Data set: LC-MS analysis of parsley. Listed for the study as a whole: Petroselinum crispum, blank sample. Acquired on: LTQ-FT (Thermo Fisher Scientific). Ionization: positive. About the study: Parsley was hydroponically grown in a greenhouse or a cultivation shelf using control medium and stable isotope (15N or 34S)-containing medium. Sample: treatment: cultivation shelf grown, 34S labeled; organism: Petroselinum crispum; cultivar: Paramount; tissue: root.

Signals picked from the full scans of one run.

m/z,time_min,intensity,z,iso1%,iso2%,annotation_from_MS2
413.1411,32.48,1.4e5,1,14,-,
593.1969,33.65,1.7e5,1,31,4,
620.2078,33.74,2.7e5,1,27,5,
651.2387,33.84,3.4e5,1,31,6,
464.1757,34.21,3.7e5,1,17,2,
665.2280,34.35,2.7e5,1,28,5,
682.2547,34.35,1.8e5,1,23,5,
667.2426,34.97,1.2e6,1,25,4,
684.2698,35.01,6.2e5,1,25,4,
665.2280,35.54,1.9e5,1,26,-,
485.2222,36.06,4.9e5,1,18,2,
611.1604,36.13,1.9e5,1,26,5,C27H31O16+
344.1338,36.19,1.6e5,1,15,2,
641.1702,36.54,4.4e5,1,25,4,
770.2707,36.73,2.0e5,1,28,8,
595.1644,36.82,9.1e5,1,24,4,
363.1912,36.91,1.3e5,1,22,-,
768.2557,37.18,1.3e5,1,28,4,
420.1860,37.32,3.5e5,1,16,1,
822.3387,37.32,1.3e5,1,29,8,
521.2011,37.66,4.7e5,1,25,3,
556.2387,37.66,2.3e5,1,25,3,
727.2068,37.70,4.0e5,1,30,7,
727.1709,38.07,2.1e5,1,31,7,
377.1452,38.11,3.3e5,1,16,-,
697.1605,38.88,1.3e5,1,28,6,
679.2216,39.38,1.3e6,1,29,5,
714.2603,39.38,2.4e5,1,28,6,
491.1903,39.68,1.5e6,1,22,2,
526.2280,39.68,3.7e5,1,22,3,
457.2176,40.05,3.9e5,1,18,1,
363.1648,40.22,1.3e5,1,14,-,
813.2076,40.39,1.9e5,1,34,8,
552.2281,41.18,5.4e5,1,20,3,
373.1125,41.28,4.8e5,1,14,-,
498.1968,41.49,1.5e5,1,25,2,
765.2229,41.70,3.8e5,1,33,9,
599.1964,41.84,4.5e5,1,23,4,
609.1439,42.06,7.8e5,1,25,4,
484.3014,42.45,2.2e5,1,21,3,
523.1808,42.45,1.4e5,1,24,-,
727.2067,42.55,6.0e5,1,28,7,
503.1901,42.84,4.6e6,1,22,2,
699.2806,42.84,2.6e5,1,46,9,
311.1278,42.84,1.9e5,1,20,-,
341.1383,42.84,1.5e5,1,18,-,
1058.4252,42.84,1.4e5,1,54,22,
669.2702,42.84,1.3e5,1,44,8,
538.2280,42.86,6.7e5,1,23,3,
503.1805,42.86,2.0e5,1,24,-,
638.2290,42.98,4.9e5,1,23,4,
595.1654,43.10,2.8e5,1,24,4,
697.1958,43.30,1.1e6,1,30,5,
815.2743,43.46,8.0e5,1,35,8,
638.2285,43.49,6.3e5,1,23,4,
671.2176,43.74,3.4e5,1,28,-,
695.1455,44.76,1.9e5,1,32,7,
909.3298,44.89,1.8e5,1,43,14,
707.2035,44.98,2.6e5,1,26,6,
724.2279,45.01,1.2e6,1,25,5,
497.1136,45.01,3.4e5,1,17,3,
813.2092,45.07,1.6e5,1,38,11,
589.1923,45.18,1.6e5,1,32,4,
563.2133,45.24,2.4e5,1,31,-,
1130.3064,45.27,2.3e6,1,32,8,
565.1540,45.38,2.7e7,1,24,4,
565.1414,45.41,1.0e6,1,34,4,
271.0602,45.41,4.9e5,1,16,-,
1129.2987,45.55,4.6e6,-,-,-,
563.2132,45.72,2.2e5,1,27,-,
1159.3155,45.97,3.0e5,1,57,20,
595.1643,46.03,6.3e6,1,22,3,
1189.3259,46.06,6.0e5,1,54,19,
301.0705,46.38,1.4e5,1,19,-,
706.2715,46.44,4.6e5,1,32,7,
595.1646,46.47,8.4e6,1,23,4,
671.2318,46.47,2.5e6,1,30,5,
1189.3261,46.47,1.2e6,1,55,19,
1283.4060,46.47,2.8e5,1,59,24,
653.2238,46.47,1.4e5,1,31,6,
651.1539,46.89,1.3e7,1,30,6,
1301.3071,46.89,6.9e5,1,62,21,
543.1711,46.98,3.8e5,1,21,4,
567.1863,47.26,1.6e5,1,35,-,
433.1121,47.29,2.9e6,1,18,1,
865.2193,47.29,4.8e5,1,41,11,
549.1756,47.29,4.0e5,1,29,4,
271.0601,47.29,1.9e5,1,13,-,
737.2291,47.36,4.2e5,1,33,7,
900.3786,47.36,2.9e5,1,46,13,
1083.2635,47.39,1.8e5,1,55,21,
769.3186,47.44,4.5e5,1,37,9,
1301.2194,47.78,1.9e5,1,71,25,
1301.3055,47.81,3.3e6,1,63,23,
651.1366,47.81,1.4e6,1,33,6,
651.1537,47.85,3.9e7,1,30,6,
651.1124,47.87,3.3e5,1,33,20,
271.0603,47.87,2.9e5,1,15,-,
1331.3190,48.30,2.3e5,1,62,27,
937.2780,48.59,1.4e5,1,45,17,
1361.3282,48.69,4.0e5,1,63,28,
681.1643,48.71,1.1e7,1,27,5,
693.2029,48.87,2.8e5,1,35,6,
679.2984,48.89,1.8e5,1,36,7,
733.1091,49.01,1.5e5,1,32,11,
526.1753,49.09,2.1e6,2,45,-,
525.1786,49.09,2.7e5,2,43,-,
1051.3475,49.09,1.6e5,1,48,-,
737.1537,49.26,4.8e6,1,26,6,
823.2296,49.50,2.1e5,1,36,9,
849.2972,49.70,1.4e5,1,50,12,
675.2647,49.73,4.0e5,1,35,7,
609.1809,49.81,8.1e5,1,27,5,
519.1120,50.00,5.9e6,1,19,2,
1037.2211,50.00,3.7e5,1,51,16,
669.2181,50.02,2.5e5,1,34,7,
707.2176,50.25,3.8e5,1,31,6,
525.1967,50.55,1.5e5,1,26,-,
549.1241,50.58,1.5e5,1,23,-,
875.3106,50.64,1.2e6,1,44,12,
763.2452,50.68,1.3e5,1,38,9,
653.2212,50.74,4.2e6,1,30,5,
439.1678,50.87,4.3e5,2,35,-,
910.3507,50.90,1.8e5,1,47,17,
688.2596,51.09,8.5e5,1,32,6,
653.2028,51.09,1.7e5,1,38,-,
889.2924,51.12,1.9e5,1,56,16,
460.1814,51.18,2.1e5,1,20,-,
476.1760,51.21,3.6e5,1,20,2,
607.1651,51.62,2.6e5,1,29,4,
719.2177,51.66,2.1e5,1,39,9,
516.2072,51.69,1.3e5,1,25,-,
598.2699,51.89,1.4e5,1,29,-,
721.2328,51.92,5.5e5,1,33,8,
695.1807,52.01,6.4e5,1,31,7,
439.1675,52.10,1.7e5,2,41,-,
793.2175,52.28,1.3e5,1,42,10,
709.2485,52.51,1.3e5,1,39,7,
679.2380,52.62,1.4e5,1,39,10,
490.1915,52.79,2.0e5,1,21,-,
744.2793,53.19,7.5e5,1,32,7,
501.1444,53.66,8.4e5,1,17,2,
1136.5853,53.66,5.2e5,1,60,21,
1119.5585,53.66,3.9e5,1,73,19,
957.5042,53.66,3.7e5,1,51,17,
1120.0612,53.66,1.7e5,2,169,-,
663.1974,53.66,1.4e5,1,20,5,
807.2340,53.84,1.9e5,1,40,9,
745.2330,53.98,1.4e5,1,35,9,
536.4151,54.59,3.6e5,1,27,3,
568.2477,54.79,1.4e6,1,25,3,
744.2794,55.04,4.9e5,1,30,7,
747.2485,55.14,2.4e5,1,41,10,
857.3003,55.45,1.3e5,1,50,14,
802.2952,55.95,2.3e5,1,36,6,
802.2938,56.51,1.9e6,1,30,7,
800.3004,56.51,2.4e5,1,34,6,
760.2757,56.63,1.9e5,1,31,8,
728.2850,57.14,4.2e5,1,33,6,
774.2912,57.17,1.7e5,1,36,-,
802.2933,57.58,4.4e6,1,31,6,
800.3009,57.58,4.6e5,1,37,6,
568.2490,57.58,1.3e5,1,29,6,
742.2637,57.97,1.0e6,1,31,6,
568.2484,58.35,3.0e5,1,28,3,
745.2734,58.41,9.6e5,1,31,5,
743.2792,58.41,1.3e5,1,37,5,
802.2948,58.49,7.1e5,1,34,7,
468.2584,58.96,1.2e6,1,23,2,
554.2333,59.09,1.3e5,1,30,5,
768.3258,59.12,2.2e6,1,32,6,
600.2746,59.29,1.8e5,1,27,4,
438.2483,59.29,1.6e5,1,23,-,
552.2534,59.37,4.1e5,1,25,3,
584.2432,59.37,3.8e5,1,25,4,
786.3000,59.79,3.2e5,1,33,8,
802.2958,60.07,3.1e5,1,34,6,
436.2321,60.09,1.6e6,1,21,2,
568.2486,60.17,1.9e5,1,27,-,
584.2433,60.22,3.8e5,1,28,4,
566.2327,60.22,3.2e5,1,28,-,
639.2853,60.25,3.1e5,1,30,4,
570.2638,60.36,4.4e5,1,26,4,
800.2798,60.65,2.2e5,1,40,4,
786.3003,60.65,1.6e5,1,35,11,
790.3214,60.68,1.5e5,1,35,7,
802.2951,60.91,2.9e5,1,34,5,
453.2586,61.42,1.9e6,1,20,2,
730.3010,61.47,4.6e5,1,32,7,
640.2687,61.55,1.2e6,1,27,4,
786.3006,61.65,2.4e5,1,35,9,
672.2957,61.67,2.7e5,1,29,5,
280.2269,61.75,2.4e5,1,16,-,
802.2975,61.91,1.3e6,1,31,7,
800.3035,61.94,1.8e5,1,39,-,
614.3233,61.96,1.3e5,-,-,-,
566.2534,62.05,7.6e6,1,26,25,
843.0970,62.05,2.4e5,-,-,-,
561.1959,62.05,2.2e5,-,-,-,
750.2047,62.05,2.1e5,-,-,-,
